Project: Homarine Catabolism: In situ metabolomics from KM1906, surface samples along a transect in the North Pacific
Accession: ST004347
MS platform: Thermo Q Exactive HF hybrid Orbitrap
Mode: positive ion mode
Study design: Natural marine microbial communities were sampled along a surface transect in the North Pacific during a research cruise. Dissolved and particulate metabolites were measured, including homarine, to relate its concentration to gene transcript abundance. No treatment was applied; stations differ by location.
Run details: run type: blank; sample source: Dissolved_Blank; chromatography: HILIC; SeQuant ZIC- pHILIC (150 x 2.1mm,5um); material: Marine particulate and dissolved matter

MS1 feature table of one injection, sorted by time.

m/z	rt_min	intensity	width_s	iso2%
126.092	7.05	2.0e4	73	-
102.067	7.05	1.5e4	13	-
186.149	7.05	1.5e4	34	-
208.191	7.05	1.5e4	9	-
279.903	7.05	1.5e4	7	-
98.091	7.07	3.9e4	23	-
124.100	7.07	2.6e4	4	-
552.872	7.08	3.0e4	8	-
126.128	7.08	1.8e4	6	-
100.040	7.10	2.4e4	11	-
113.060	7.10	1.8e4	7	-
112.087	7.11	3.1e4	49	-
116.045	7.11	2.2e4	18	-
131.163	7.11	1.9e4	31	-
144.081	7.11	1.7e4	6	-
316.188	7.13	3.0e4	12	-
244.118	7.13	2.7e4	8	-
162.985	7.13	2.7e4	17	-
123.041	7.13	2.4e4	14	-
153.091	7.13	2.3e4	48	-
382.130	7.13	1.9e4	6	-
180.057	7.14	3.2e4	6	-
252.123	7.14	2.6e4	9	-
180.102	7.14	2.1e4	6	-
153.077	7.14	2.0e4	73	-
330.264	7.14	1.9e4	45	-
155.118	7.14	1.9e4	11	-
475.298	7.14	1.7e4	10	-
188.948	7.14	1.6e4	14	-
181.645	7.16	2.5e4	8	-
193.095	7.17	3.9e4	23	-
127.075	7.17	2.4e4	8	-
213.094	7.17	2.1e4	25	-
139.112	7.17	1.7e4	9	-
329.280	7.19	4.6e4	65	-
172.097	7.19	3.7e4	53	-
105.034	7.19	2.8e4	12	-
155.107	7.19	2.4e4	78	-
154.086	7.19	2.3e4	39	-
80.949	7.19	2.0e4	18	-
243.207	7.19	2.0e4	8	-
97.017	7.19	1.8e4	18	-
399.891	7.20	4.0e4	16	-
206.140	7.20	4.0e4	7	-
200.968	7.20	3.9e4	12	-
138.066	7.20	3.7e4	5	-
101.060	7.20	3.6e4	10	-
169.122	7.20	3.1e4	8	-
168.946	7.20	3.0e4	14	-
289.249	7.20	2.7e4	11	-
156.991	7.20	2.7e4	31	-
211.108	7.20	2.2e4	5	-
230.916	7.20	1.9e4	5	-
256.166	7.22	3.4e4	87	-
212.033	7.23	4.1e4	16	-
171.138	7.23	4.0e4	21	-
159.031	7.23	3.1e4	14	-
183.161	7.23	2.8e4	18	-
77.039	7.23	2.6e4	9	-
140.046	7.25	6.7e4	20	-
148.097	7.25	3.7e4	10	-
382.877	7.25	3.5e4	6	-
552.872	7.25	2.8e4	7	-
128.107	7.25	2.1e4	55	-
86.097	7.26	3.7e4	52	-
208.935	7.26	2.8e4	22	-
199.127	7.28	4.3e4	17	-
98.090	7.28	4.1e4	13	-
401.887	7.28	3.2e4	12	-
148.035	7.28	3.0e4	26	-
469.939	7.30	2.5e4	28	-
136.994	7.31	5.3e4	18	-
144.928	7.31	4.6e4	19	-
178.986	7.31	4.6e4	17	-
212.212	7.31	4.3e4	10	-
150.027	7.31	2.7e4	30	-
300.885	7.31	2.6e4	14	-
105.043	7.33	5.2e4	11	-
195.088	7.33	4.8e4	24	-
180.381	7.33	3.8e4	21	-
142.123	7.33	2.9e4	5	-
193.002	7.34	4.2e4	19	-
187.126	7.34	3.8e4	38	-
84.058	7.34	3.3e4	31	-
158.118	7.35	4.9e4	6	-
181.646	7.35	4.4e4	12	-
135.011	7.35	3.9e4	6	-
163.001	7.37	6.0e4	9	-
215.088	7.37	4.8e4	9	-
104.969	7.37	4.4e4	16	-
222.149	7.38	6.0e4	25	-
227.280	7.38	5.4e4	32	-
133.134	7.38	4.3e4	16	-
140.959	7.38	3.4e4	13	-
118.019	7.38	3.1e4	7	-
115.948	7.40	5.3e4	16	-
63.064	7.40	2.7e4	7	-
335.978	7.41	7.1e4	20	-
107.071	7.41	3.0e4	10	-
118.122	7.43	4.0e4	5	-
536.165	7.43	3.3e4	5	-
313.996	7.45	5.7e4	205	-
158.165	7.45	5.5e4	260	-
216.067	7.45	3.0e4	26	-
93.045	7.46	4.3e4	32	-
354.051	7.48	7.1e4	203	-
118.420	7.48	5.7e4	14	-
91.051	7.49	4.1e4	16	-
469.938	7.49	2.6e4	10	-
142.080	7.51	6.6e4	7	-
182.154	7.51	5.0e4	12	-
87.056	7.51	4.5e4	45	-
177.063	7.51	4.4e4	7	-
208.935	7.51	3.3e4	7	-
355.368	7.52	4.3e4	34	-
144.138	7.52	3.5e4	28	-
106.053	7.52	3.3e4	39	-
212.074	7.54	6.0e4	29	-
190.050	7.54	4.2e4	21	-
62.073	7.54	3.7e4	10	-
155.054	7.54	3.6e4	24	-
257.153	7.55	4.7e4	11	-
193.002	7.55	4.2e4	172	-
430.058	7.55	4.2e4	12	-
112.087	7.55	4.1e4	24	-
142.123	7.55	3.7e4	18	-
149.117	7.55	2.7e4	9	-
118.154	7.57	4.8e4	22	-
118.019	7.57	3.9e4	8	-
312.041	7.58	6.0e4	168	-
354.099	7.58	4.9e4	38	-
66.035	7.58	2.8e4	11	-
147.081	7.58	2.6e4	18	-
158.118	7.60	3.4e4	37	-
208.133	7.60	2.9e4	10	-
332.186	7.60	2.3e4	46	-
314.147	7.62	2.6e4	12	-
158.137	7.62	2.3e4	11	-
285.200	7.63	3.8e4	6	-
384.403	7.63	3.4e4	38	-
420.332	7.63	3.0e4	27	-
322.910	7.63	2.7e4	7	-
248.164	7.63	2.2e4	86	-
680.481	7.63	2.0e4	25	-
102.067	7.63	1.9e4	6	-
105.069	7.63	1.9e4	9	-
103.087	7.65	5.1e4	114	-
369.135	7.65	2.8e4	61	-
128.143	7.65	2.3e4	6	-
209.013	7.65	2.0e4	37	-
127.087	7.66	3.2e4	42	-
357.099	7.66	2.6e4	12	-
198.128	7.66	2.1e4	16	-
212.212	7.68	3.9e4	24	-
195.088	7.68	3.2e4	122	-
139.112	7.68	3.0e4	10	-
141.066	7.68	2.3e4	30	-
170.154	7.68	1.8e4	23	-
100.051	7.68	1.5e4	5	-
438.830	7.68	1.5e4	7	-
257.153	7.69	3.7e4	79	-
536.166	7.69	2.8e4	54	-
286.117	7.69	2.4e4	27	-
225.135	7.69	1.9e4	7	-
183.102	7.69	1.5e4	24	-
166.050	7.71	4.4e4	33	-
438.380	7.71	2.3e4	8	-
157.170	7.71	2.1e4	104	-
286.213	7.71	1.6e4	15	-
159.157	7.72	2.4e4	21	-
128.107	7.72	2.1e4	32	-
166.975	7.72	1.9e4	32	-
172.170	7.72	1.7e4	6	-
126.092	7.72	1.6e4	14	-
71.069	7.72	1.6e4	38	-
168.063	7.74	3.2e4	17	-
216.067	7.74	2.8e4	57	-
395.920	7.74	1.9e4	41	-
170.118	7.74	1.8e4	36	-
473.898	7.74	1.7e4	8	-
230.065	7.74	1.6e4	22	-
113.060	7.74	1.5e4	44	-
164.107	7.74	1.4e4	9	-
92.132	7.75	2.2e4	17	-
155.118	7.75	1.9e4	32	-
140.146	7.75	1.8e4	18	-
186.149	7.75	1.5e4	13	-
111.044	7.77	6.6e4	22	-
319.055	7.77	2.6e4	16	-
313.176	7.77	2.1e4	30	-
153.077	7.77	1.9e4	81	-
140.082	7.77	1.5e4	10	-
239.149	7.77	1.4e4	9	-
295.058	7.79	2.2e4	15	-
556.843	7.79	1.9e4	19	-
180.102	7.79	1.5e4	27	-
198.113	7.79	1.4e4	6	-
249.185	7.80	1.8e4	12	-
284.295	7.80	1.5e4	6	-
100.051	7.80	1.4e4	5	-
114.067	7.82	1.7e4	11	-
89.060	7.82	1.4e4	25	-
98.091	7.83	2.5e4	25	-
78.956	7.83	2.0e4	26	-
114.055	7.83	1.8e4	17	-
126.075	7.83	1.5e4	30	-
456.883	7.83	1.5e4	13	-
192.138	7.83	1.4e4	10	-
93.138	7.85	5.9e4	25	-
140.034	7.85	4.0e4	21	-
137.130	7.85	2.2e4	9	-
141.091	7.85	1.9e4	80	-
493.328	7.85	1.7e4	9	-
378.863	7.87	2.2e4	27	-
127.050	7.87	2.1e4	19	-
143.107	7.87	2.0e4	15	-
356.280	7.87	1.8e4	36	-
416.374	7.87	1.4e4	5	-
138.137	7.88	6.5e4	21	-
211.170	7.88	1.6e4	13	-
390.965	7.88	1.5e4	9	-
141.034	7.90	3.4e4	20	-
227.201	7.90	1.6e4	41	-
475.893	7.90	1.5e4	13	-
227.212	7.90	1.5e4	24	-
226.211	7.90	1.4e4	12	-
142.080	7.91	2.8e4	7	-
236.128	7.91	1.6e4	21	-
142.086	7.93	1.6e4	21	-
115.047	7.94	4.8e4	21	-
230.098	7.94	2.3e4	15	-
252.080	7.94	2.2e4	18	-
162.111	7.96	2.1e4	16	-
158.081	7.99	2.4e4	50	-
479.865	7.99	1.6e4	26	-
438.829	8.01	1.7e4	23	-
141.955	8.01	1.4e4	15	-
155.154	8.02	1.9e4	14	-
196.080	8.02	1.7e4	5	-
111.081	8.04	1.9e4	90	-
156.102	8.04	1.6e4	5	-
85.051	8.05	6.4e4	12	-
97.017	8.05	4.7e4	40	-
107.061	8.05	3.6e4	22	-
113.046	8.05	3.5e4	11	-
97.051	8.05	3.0e4	16	-
77.039	8.05	3.0e4	29	-
136.062	8.05	2.9e4	24	-
144.081	8.05	2.6e4	24	-
120.081	8.05	2.5e4	9	-
73.040	8.05	2.4e4	30	-
140.144	8.05	2.1e4	65	-
101.079	8.05	1.8e4	14	-
65.027	8.05	1.4e4	9	-
120.056	8.07	5.8e4	7	-
69.045	8.07	4.7e4	25	-
123.056	8.07	4.6e4	7	-
137.057	8.07	4.6e4	4	-
159.022	8.07	3.2e4	5	-
106.066	8.07	2.7e4	14	-
122.060	8.07	1.9e4	25	-
105.069	8.07	1.7e4	12	-
124.040	8.07	1.7e4	10	-
243.055	8.07	1.6e4	29	-
150.128	8.07	1.4e4	15	-
138.055	8.08	5.6e4	21	-
138.066	8.08	2.5e4	102	-
142.080	8.08	2.5e4	7	-
124.100	8.10	6.4e4	13	-
117.103	8.10	2.0e4	99	-
430.025	8.10	1.8e4	30	-
137.082	8.10	1.7e4	9	-
185.154	8.10	1.4e4	13	-
82.066	8.10	1.4e4	5	-
154.059	8.10	1.4e4	9	-
134.097	8.10	1.4e4	16	-
200.128	8.10	1.4e4	14	-
148.112	8.12	2.5e4	17	-
122.072	8.12	2.0e4	17	-
216.160	8.12	1.7e4	13	-
126.128	8.12	1.5e4	11	-
174.994	8.12	1.4e4	23	-
208.181	8.13	1.5e4	30	-
124.112	8.13	1.5e4	10	-
88.022	8.13	1.4e4	9	-
84.081	8.15	2.0e4	57	-
165.139	8.15	1.8e4	39	-
342.108	8.15	1.7e4	13	-
125.082	8.16	2.0e4	46	-
144.077	8.16	1.6e4	11	-
402.885	8.16	1.5e4	35	-
163.050	8.18	2.6e4	16	-
186.185	8.18	2.3e4	43	-
133.105	8.18	1.8e4	41	-
366.373	8.18	1.6e4	9	-
118.123	8.20	6.0e4	109	-
146.081	8.20	4.1e4	37	-
304.248	8.20	2.1e4	35	-
179.064	8.20	1.7e4	34	-
158.097	8.20	1.7e4	16	-
249.185	8.20	1.5e4	6	-
128.144	8.21	1.7e4	23	-
154.086	8.21	1.5e4	30	-
112.051	8.23	4.5e4	31	-
109.076	8.23	2.0e4	129	-
708.512	8.23	1.8e4	61	-
165.924	8.24	2.7e4	18	-
680.481	8.24	2.0e4	69	-
114.067	8.24	1.8e4	30	-
136.112	8.24	1.7e4	29	-
335.986	8.26	3.4e4	19	-
399.109	8.26	2.9e4	118	-
166.086	8.26	1.8e4	30	-
147.973	8.26	1.6e4	17	-
185.117	8.26	1.6e4	9	-
284.295	8.26	1.5e4	11	-
286.213	8.27	1.6e4	7	-
196.081	8.29	2.5e4	40	-
186.197	8.29	2.2e4	119	-
456.883	8.29	2.0e4	11	-
188.948	8.29	1.7e4	40	-
141.955	8.29	1.5e4	9	-
137.082	8.29	1.5e4	14	-
134.081	8.31	2.9e4	24	-
167.922	8.31	2.6e4	23	-
188.128	8.31	1.8e4	11	-
318.939	8.31	1.7e4	13	-
198.128	8.31	1.6e4	14	-
261.143	8.31	1.5e4	8	-
337.983	8.32	3.6e4	23	-
95.019	8.32	2.0e4	77	-
209.154	8.32	1.8e4	13	-
425.268	8.32	1.6e4	12	-
318.028	8.34	2.1e4	5	-
475.894	8.34	1.8e4	12	-
116.127	8.35	2.2e4	72	-
223.116	8.35	1.9e4	17	-
166.975	8.35	1.6e4	8	-
149.971	8.35	1.6e4	10	-
243.207	8.35	1.6e4	37	-
84.045	8.37	2.0e4	8	-
72.045	8.37	1.9e4	31	-
244.264	8.37	1.7e4	41	-
132.066	8.37	1.6e4	15	-
114.055	8.38	3.0e4	18	-
117.111	8.38	1.6e4	32	-
392.961	8.38	1.4e4	10	-
107.050	8.40	6.4e4	28	-
144.063	8.40	2.5e4	11	-
343.154	8.40	2.1e4	85	-
141.955	8.40	1.8e4	25	-
249.185	8.40	1.8e4	16	-
191.111	8.42	5.5e4	139	-
228.143	8.42	3.5e4	12	-
152.057	8.42	3.1e4	23	-
288.290	8.42	2.1e4	200	-
340.349	8.42	2.1e4	28	-
131.163	8.42	1.8e4	45	-
289.249	8.42	1.4e4	20	-
138.028	8.43	6.7e4	20	-
258.118	8.43	6.5e4	21	-
216.107	8.43	2.4e4	21	-
186.149	8.43	1.8e4	32	-
178.033	8.43	1.5e4	7	-
324.217	8.43	1.4e4	12	-
156.052	8.45	6.4e4	20	-
276.128	8.45	4.7e4	13	-
280.900	8.45	1.8e4	16	-
89.060	8.45	1.7e4	15	-
171.077	8.45	1.7e4	18	-
178.039	8.46	5.4e4	17	-
156.038	8.46	4.3e4	17	-
185.076	8.46	2.7e4	23	-
154.086	8.46	1.8e4	47	-
71.050	8.46	1.8e4	47	-
227.279	8.46	1.7e4	7	-
218.063	8.48	7.2e4	22	-
154.051	8.48	5.1e4	16	-
208.170	8.48	1.7e4	13	-
126.092	8.48	1.6e4	32	-
200.058	8.48	1.4e4	8	-
199.018	8.49	4.3e4	20	-
176.039	8.49	2.7e4	19	-
102.067	8.49	2.1e4	73	-
313.176	8.49	1.6e4	8	-
151.097	8.49	1.5e4	6	-
216.159	8.49	1.4e4	30	-
113.033	8.51	2.9e4	20	-
213.107	8.51	1.6e4	18	-
153.128	8.51	1.5e4	26	-
331.083	8.52	3.8e4	18	-
178.108	8.52	3.1e4	18	-
209.013	8.52	2.0e4	72	-
211.097	8.52	1.8e4	28	-
179.064	8.52	1.5e4	34	-
115.087	8.52	1.5e4	10	-
193.010	8.54	6.8e4	20	-
356.280	8.54	2.0e4	13	-
145.097	8.54	1.5e4	10	-
156.061	8.54	1.4e4	6	-
